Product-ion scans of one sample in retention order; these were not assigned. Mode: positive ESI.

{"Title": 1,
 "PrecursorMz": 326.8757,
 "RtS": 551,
 "ions": [[90.9787,48],[132.9879,26],[139.9871,25],[142.0811,26],[145.0968,33],[158.9624,100],[160.8392,38],[160.8619,27],[171.0505,39],[171.9747,38],[184.8939,41],[190.9654,19],[208.9083,27],[219.7719,4],[223.1086,31],[294.1824,30],[294.9535,12],[298.8824,32],[311.1968,22],[325.2426,30],[325.2645,35]]}

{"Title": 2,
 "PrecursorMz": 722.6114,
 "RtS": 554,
 "ions": [[98.1079,20],[113.1286,20],[161.1217,21],[169.1992,22],[199.1777,23],[225.1562,21],[227.2027,33],[228.2104,22],[233.1738,33],[242.2331,25],[255.2289,63],[283.2619,43],[326.2039,23],[345.7950,22],[379.7448,26],[403.2597,22],[438.2964,23],[531.2369,22],[572.3887,25],[697.9728,22],[719.5543,30],[722.6099,100]]}

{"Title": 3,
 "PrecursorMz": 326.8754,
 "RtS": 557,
 "ions": [[90.9775,53],[158.9639,100],[159.9680,16],[174.0140,12],[175.1066,20],[175.1329,22],[180.9657,13],[189.0553,15],[190.8993,26],[210.8810,14],[242.1360,14],[242.8542,21],[245.1894,13],[253.9066,15],[261.9035,13],[267.0989,12],[281.9022,18],[281.9289,9],[303.9244,13],[321.8880,9],[325.2672,22],[325.3182,19]]}

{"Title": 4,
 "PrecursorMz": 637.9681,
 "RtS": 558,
 "ions": [[85.0654,53],[99.0829,54],[103.0739,51],[115.0714,57],[115.1151,59],[206.1418,59],[211.9302,53],[231.2006,100],[252.1579,59],[252.8750,61],[272.7096,52],[304.9268,51],[329.2157,53],[356.8533,55],[441.3060,59],[601.4847,53],[627.4706,72],[635.4807,73],[635.5264,95],[635.9611,53],[636.0062,59],[637.9662,92]]}

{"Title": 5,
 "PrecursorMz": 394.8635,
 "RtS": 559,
 "ions": [[90.9730,100],[94.9692,34],[120.9885,65],[158.9615,51],[174.1085,61],[184.8938,50],[200.9519,51],[205.0901,34],[217.1626,38],[226.9515,39],[226.9684,41],[252.8782,39],[302.9030,40],[361.1662,26],[367.1904,30],[374.9562,6],[376.3163,42],[391.3174,25],[393.3452,40]]}

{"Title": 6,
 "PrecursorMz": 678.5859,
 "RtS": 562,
 "ions": [[88.9761,30],[118.1021,27],[131.0668,27],[142.9363,82],[203.1388,31],[227.1945,67],[228.2058,31],[242.8944,30],[255.2321,98],[255.2704,30],[269.1789,33],[291.7357,37],[299.7454,29],[328.0912,31],[347.8419,35],[376.9333,27],[405.2271,27],[417.8356,28],[559.8447,31],[661.5651,31],[675.4494,42],[678.5812,100]]}

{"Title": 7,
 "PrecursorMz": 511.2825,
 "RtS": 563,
 "ions": [[89.0586,54],[133.0887,41],[142.9390,100],[158.9638,40],[168.9276,41],[177.1115,33],[186.9592,40],[202.8952,30],[205.9135,29],[215.1779,35],[216.9253,46],[241.1039,30],[271.2604,33],[283.1785,49],[319.9933,36],[359.2079,34],[378.8268,46],[439.8288,30],[463.4340,41],[493.4239,40],[502.8119,36],[511.2849,76]]}

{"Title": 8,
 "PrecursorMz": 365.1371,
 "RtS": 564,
 "ions": [[108.9829,15],[133.0842,40],[151.0964,36],[158.9694,100],[177.1222,36],[207.2051,9],[226.9552,43],[230.9892,36],[248.9109,32],[250.8812,32],[252.8878,28],[291.8820,15],[299.0920,44],[317.8139,34],[320.8618,26],[347.2785,30],[365.1330,89]]}

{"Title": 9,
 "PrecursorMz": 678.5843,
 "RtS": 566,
 "ions": [[101.0556,38],[142.9371,65],[184.8938,45],[191.1301,38],[227.1978,100],[230.2072,42],[255.2306,61],[255.2641,46],[283.2635,82],[284.2702,42],[340.2280,49],[343.8641,39],[414.7855,40],[504.6636,46],[512.2659,63],[552.3195,44],[561.3369,44],[641.5781,47],[663.4840,38],[675.1740,40],[676.6107,46],[678.5839,80]]}

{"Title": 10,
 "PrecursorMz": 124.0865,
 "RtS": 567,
 "ions": [[123.0905,7],[123.9297,6],[123.9629,3],[124.0347,16],[124.0558,5],[124.0874,100]]}

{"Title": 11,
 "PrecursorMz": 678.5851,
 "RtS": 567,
 "ions": [[142.9399,24],[158.9676,23],[168.0376,26],[181.1263,23],[208.1332,27],[227.2042,100],[228.1993,25],[253.1028,25],[255.2350,63],[255.2897,31],[256.2314,24],[267.1237,25],[268.1266,23],[283.2590,23],[291.7257,29],[297.2761,30],[310.2051,32],[415.1988,23],[459.2883,27],[549.3540,34],[622.1904,24],[678.5762,52]]}

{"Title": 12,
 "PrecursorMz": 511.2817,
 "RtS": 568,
 "ions": [[86.0436,40],[142.9380,94],[144.9675,65],[158.9614,46],[160.9457,52],[173.0739,39],[183.2083,38],[190.8967,42],[211.1352,44],[216.9225,52],[228.1249,47],[259.1410,50],[283.1787,43],[306.8983,53],[308.9005,41],[345.0892,43],[469.3717,46],[483.4076,40],[489.8099,44],[493.4154,43],[509.4984,43],[511.2829,100]]}

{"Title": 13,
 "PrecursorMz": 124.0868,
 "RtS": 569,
 "ions": [[123.0892,13],[123.9603,6],[124.0345,14],[124.0883,100]]}

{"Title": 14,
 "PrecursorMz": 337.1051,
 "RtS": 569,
 "ions": [[123.0814,29],[129.0900,24],[134.9991,19],[190.9006,27],[264.8687,19],[280.1463,17],[293.1299,19],[311.1444,19],[319.2776,19],[322.2558,17],[335.2381,21],[337.1033,100]]}

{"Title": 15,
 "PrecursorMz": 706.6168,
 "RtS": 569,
 "ions": [[133.1164,35],[133.8974,33],[159.1345,36],[159.1897,32],[164.9230,35],[167.1010,39],[174.1217,38],[177.1091,31],[221.1415,32],[255.2325,91],[269.2472,53],[271.2641,31],[283.2622,100],[284.2627,43],[284.2940,47],[322.2416,40],[340.8667,33],[368.7694,30],[681.0087,30],[703.5142,51],[704.5005,35],[706.6162,73]]}

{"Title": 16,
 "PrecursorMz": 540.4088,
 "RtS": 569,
 "ions": [[184.8913,46],[202.0950,39],[222.9128,38],[232.1328,37],[249.1902,35],[282.2782,100],[282.3466,52],[300.3188,47],[308.8938,50],[308.9776,37],[332.1804,40],[335.8025,41],[340.8300,43],[352.8096,55],[365.2847,43],[405.9108,42],[477.9209,38],[499.4883,49],[507.7458,46],[523.4310,41],[538.4368,66],[538.5310,64]]}

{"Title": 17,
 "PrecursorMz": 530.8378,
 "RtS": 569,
 "ions": [[90.9749,43],[133.0912,45],[142.9366,100],[184.8859,37],[192.9016,37],[199.1610,43],[208.9142,38],[210.1198,54],[216.9227,40],[226.9482,94],[227.2012,44],[227.9570,51],[292.8305,37],[301.2552,44],[325.2389,37],[414.9196,49],[487.8105,47],[488.7726,39],[497.3270,40],[511.3000,38],[529.2961,74],[529.3282,45]]}

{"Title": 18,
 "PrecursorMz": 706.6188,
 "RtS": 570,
 "ions": [[142.0907,26],[184.8886,26],[190.9023,34],[200.9577,47],[227.2007,62],[255.2308,74],[255.2708,33],[269.2462,36],[280.1595,33],[281.2620,33],[283.2680,100],[283.3026,35],[285.8580,38],[297.2729,25],[352.7983,25],[362.9291,25],[374.8448,28],[498.7776,28],[670.4463,27],[696.9702,25],[697.9991,25],[706.6154,52]]}

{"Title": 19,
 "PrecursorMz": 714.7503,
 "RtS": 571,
 "ions": [[101.0657,54],[132.9880,55],[171.1156,50],[173.1499,51],[177.1135,71],[216.1240,48],[221.1414,53],[233.1728,54],[279.2452,61],[286.1875,65],[301.2241,54],[407.2696,61],[420.3063,58],[436.6624,58],[458.1985,53],[549.3566,73],[580.8810,48],[638.4456,57],[695.4700,58],[706.4857,50],[711.5668,100],[712.5811,88]]}

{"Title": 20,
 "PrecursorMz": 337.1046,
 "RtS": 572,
 "ions": [[83.0841,22],[101.0596,41],[123.1100,36],[164.9339,40],[184.8857,27],[233.1058,34],[267.9117,45],[282.1960,48],[293.1466,29],[293.2317,16],[319.2933,31],[320.2957,30],[324.8802,16],[333.7362,10],[337.1024,100]]}

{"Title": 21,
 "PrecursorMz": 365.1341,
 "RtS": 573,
 "ions": [[80.9472,29],[85.1020,42],[90.9786,38],[107.9663,31],[145.0967,28],[158.9713,21],[163.0323,24],[175.0461,23],[184.8856,25],[191.1768,25],[193.1388,17],[226.9611,10],[243.1082,15],[244.1197,37],[252.8820,44],[253.0931,23],[283.0414,19],[296.8579,18],[317.3071,15],[365.1316,100]]}

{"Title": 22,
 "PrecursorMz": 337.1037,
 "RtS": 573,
 "ions": [[89.0623,11],[100.0728,4],[132.9236,2],[135.0013,4],[167.0699,16],[174.9987,16],[185.8817,6],[208.9139,15],[222.9214,12],[236.2576,15],[266.8779,21],[268.9539,18],[293.1738,3],[294.9430,5],[319.2787,10],[337.1060,100]]}

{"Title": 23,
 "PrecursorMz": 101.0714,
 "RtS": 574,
 "ions": [[89.9218,62],[101.0743,100]]}

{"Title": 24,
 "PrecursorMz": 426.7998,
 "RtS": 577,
 "ions": [[90.9765,53],[107.9642,51],[118.9700,46],[184.8838,100],[190.9021,48],[193.9049,23],[206.1133,41],[252.8718,57],[255.8520,35],[258.8924,56],[258.9840,54],[302.8821,43],[311.8357,46],[357.9131,45],[380.3955,41],[381.3227,56],[387.2055,45],[391.2543,41],[397.0558,26],[409.2775,27],[425.2065,25],[425.2865,45]]}

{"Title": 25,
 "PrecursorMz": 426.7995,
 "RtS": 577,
 "ions": [[90.9784,100],[114.0904,32],[136.0056,15],[163.1542,35],[184.8883,35],[190.9021,17],[190.9268,24],[216.9370,25],[242.8387,12],[243.1703,26],[258.9073,29],[260.9585,25],[277.2653,24],[284.8268,28],[299.2294,33],[303.2178,54],[303.9833,27],[312.8329,23],[334.2339,20],[380.8493,22],[425.2066,24],[425.2945,33]]}

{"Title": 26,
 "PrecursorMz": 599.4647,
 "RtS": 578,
 "ions": [[205.1071,12],[214.2255,12],[224.1222,13],[226.9538,21],[253.1754,14],[260.9103,16],[264.2411,12],[277.1859,14],[283.1719,15],[283.2656,12],[302.8406,12],[352.3174,23],[361.7972,12],[362.9476,13],[411.3612,100],[412.3646,14],[412.4205,15],[431.9310,14],[441.2851,13],[504.6591,13],[553.4382,17],[597.3186,12]]}

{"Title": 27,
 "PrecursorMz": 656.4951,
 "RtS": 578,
 "ions": [[149.1377,72],[158.9664,46],[184.8857,59],[185.1344,42],[203.1644,41],[235.1712,51],[236.9273,48],[269.7304,48],[272.1944,42],[301.7173,50],[302.8302,42],[321.8666,44],[327.7493,46],[407.3214,42],[420.8799,43],[437.2521,57],[514.3513,44],[559.4404,52],[589.4717,48],[610.6951,43],[642.5906,43],[656.5035,100]]}

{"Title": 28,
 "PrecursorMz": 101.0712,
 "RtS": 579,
 "ions": [[101.0723,100]]}

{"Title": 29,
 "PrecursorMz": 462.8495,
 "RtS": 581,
 "ions": [[80.9473,29],[90.9798,30],[131.0715,28],[158.9673,84],[171.1441,32],[183.2379,52],[189.9941,23],[200.9559,41],[203.1815,22],[226.9500,100],[294.9378,24],[295.9615,29],[317.1940,26],[324.7907,31],[326.8612,35],[336.9288,25],[340.7674,29],[374.8254,25],[393.1876,28],[416.7233,28],[447.4049,25],[448.3541,33]]}

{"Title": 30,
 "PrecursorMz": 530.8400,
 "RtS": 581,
 "ions": [[158.9590,49],[185.1562,46],[188.8915,44],[190.9132,44],[216.9196,31],[226.9524,100],[227.2430,29],[256.9631,19],[295.9649,49],[296.8650,44],[302.1424,29],[314.3116,18],[367.3467,28],[404.2621,35],[415.1907,35],[465.2121,36],[482.7217,32],[485.3458,30],[488.2757,26],[515.3619,37],[518.4669,30],[521.3724,63]]}

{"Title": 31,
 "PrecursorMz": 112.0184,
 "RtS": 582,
 "ions": [[90.5073,32],[92.5804,4],[95.2543,14],[99.5118,54],[108.5173,44],[109.0204,40],[109.5158,100]]}

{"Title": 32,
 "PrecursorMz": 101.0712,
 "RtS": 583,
 "ions": [[94.9790,22],[101.0728,100]]}

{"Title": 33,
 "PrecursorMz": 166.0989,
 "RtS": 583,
 "ions": [[80.9474,31],[124.0860,29],[125.0789,7],[166.1002,100]]}

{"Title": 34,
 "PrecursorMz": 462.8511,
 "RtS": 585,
 "ions": [[90.9752,27],[99.1188,36],[118.9746,30],[158.9648,71],[184.8899,24],[185.8875,36],[194.0270,28],[226.9502,100],[232.9787,24],[265.1892,28],[266.1958,33],[295.0801,30],[299.9456,23],[302.8204,33],[326.9119,37],[335.0927,24],[396.8308,38],[416.8983,29],[421.3420,25],[443.1797,33],[448.3951,28],[449.3780,27]]}

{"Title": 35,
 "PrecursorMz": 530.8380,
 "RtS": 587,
 "ions": [[90.9805,42],[91.9787,36],[153.0867,29],[158.9621,100],[171.1388,30],[191.9307,49],[205.0758,27],[223.9526,29],[226.9470,59],[256.2370,32],[291.8683,41],[296.9231,29],[307.9020,37],[312.8400,34],[315.9347,27],[362.9174,32],[365.1096,27],[465.2161,36],[467.7536,36],[472.3566,29],[490.8442,26],[523.8398,36]]}

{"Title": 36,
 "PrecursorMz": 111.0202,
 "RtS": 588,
 "ions": [[97.0083,100]]}

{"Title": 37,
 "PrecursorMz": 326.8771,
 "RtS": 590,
 "ions": [[81.0761,4],[90.9771,100],[91.9807,9],[108.9642,4],[132.9867,6],[139.9612,5],[158.9647,71],[159.9666,4],[184.9804,4],[190.9037,9],[208.9118,7],[238.2757,4],[254.8642,4],[258.8115,4],[261.2123,4],[265.3054,4],[277.8284,4],[279.9065,9],[280.9053,6],[284.8152,4],[325.2285,4],[325.2700,5]]}

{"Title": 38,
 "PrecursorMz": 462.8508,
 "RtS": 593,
 "ions": [[82.9881,15],[90.9758,21],[120.9863,40],[158.9622,100],[183.2118,16],[200.8701,16],[226.9499,62],[252.8718,18],[256.9693,25],[296.8751,41],[296.9299,25],[325.8052,17],[348.8177,16],[361.1320,14],[377.1997,16],[387.1192,18],[396.8974,18],[404.2499,14],[437.2437,16],[442.2252,15],[447.3947,24],[460.8742,16]]}

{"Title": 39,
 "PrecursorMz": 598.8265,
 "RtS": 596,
 "ions": [[90.9770,29],[95.9324,24],[121.1000,23],[180.8934,28],[185.8925,33],[200.9461,22],[202.8980,24],[226.9479,100],[271.8435,28],[287.8879,25],[293.0308,24],[301.2789,22],[319.7622,23],[339.1764,35],[362.9291,60],[369.1813,26],[393.2149,26],[404.9136,26],[430.9151,23],[432.8444,24],[456.7268,34],[595.5130,45]]}

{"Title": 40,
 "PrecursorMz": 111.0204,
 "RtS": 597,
 "ions": [[96.9925,100]]}

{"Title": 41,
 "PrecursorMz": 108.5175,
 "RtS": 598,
 "ions": [[88.0040,37],[88.0260,38],[89.9613,24],[96.0103,35],[97.0062,6],[98.0156,100],[100.0130,37],[100.0309,34],[100.1343,19],[106.0169,37]]}

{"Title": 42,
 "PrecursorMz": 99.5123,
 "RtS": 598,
 "ions": [[74.9356,22],[79.0175,53],[87.9887,27],[88.0036,39],[88.0235,100],[89.0034,37],[89.0191,24],[97.0096,97],[97.0296,80],[98.0092,24]]}

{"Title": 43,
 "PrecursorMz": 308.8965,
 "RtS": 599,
 "ions": [[101.0615,43],[181.9456,29],[194.9164,32],[200.8558,41],[218.8658,55],[236.8848,33],[249.1364,37],[250.9016,37],[255.9027,41],[258.8687,52],[260.8885,41],[264.8648,36],[266.9233,34],[267.0759,46],[268.9138,37],[276.8788,28],[284.8769,35],[284.9272,31],[288.9275,38],[293.1089,29],[307.1104,39],[308.9010,100]]}

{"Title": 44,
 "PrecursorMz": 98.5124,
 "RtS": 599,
 "ions": [[79.0187,19],[80.0215,6],[82.9984,7],[86.0103,7],[87.0031,59],[88.0037,20],[88.0234,100],[89.0248,9],[89.0398,9],[91.9481,6],[94.0106,6],[95.0330,7],[96.0107,57],[97.0102,39]]}

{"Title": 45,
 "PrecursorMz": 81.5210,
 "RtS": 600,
 "ions": [[79.0171,100]]}

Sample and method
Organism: Homo sapiens
Instrument: maXis
Material: skin swab, Foot
Time: week 9
Clinical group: healthy
Method: C18 positive ESI, maXis Q-TOF
Treatment: personal products resumed
Study: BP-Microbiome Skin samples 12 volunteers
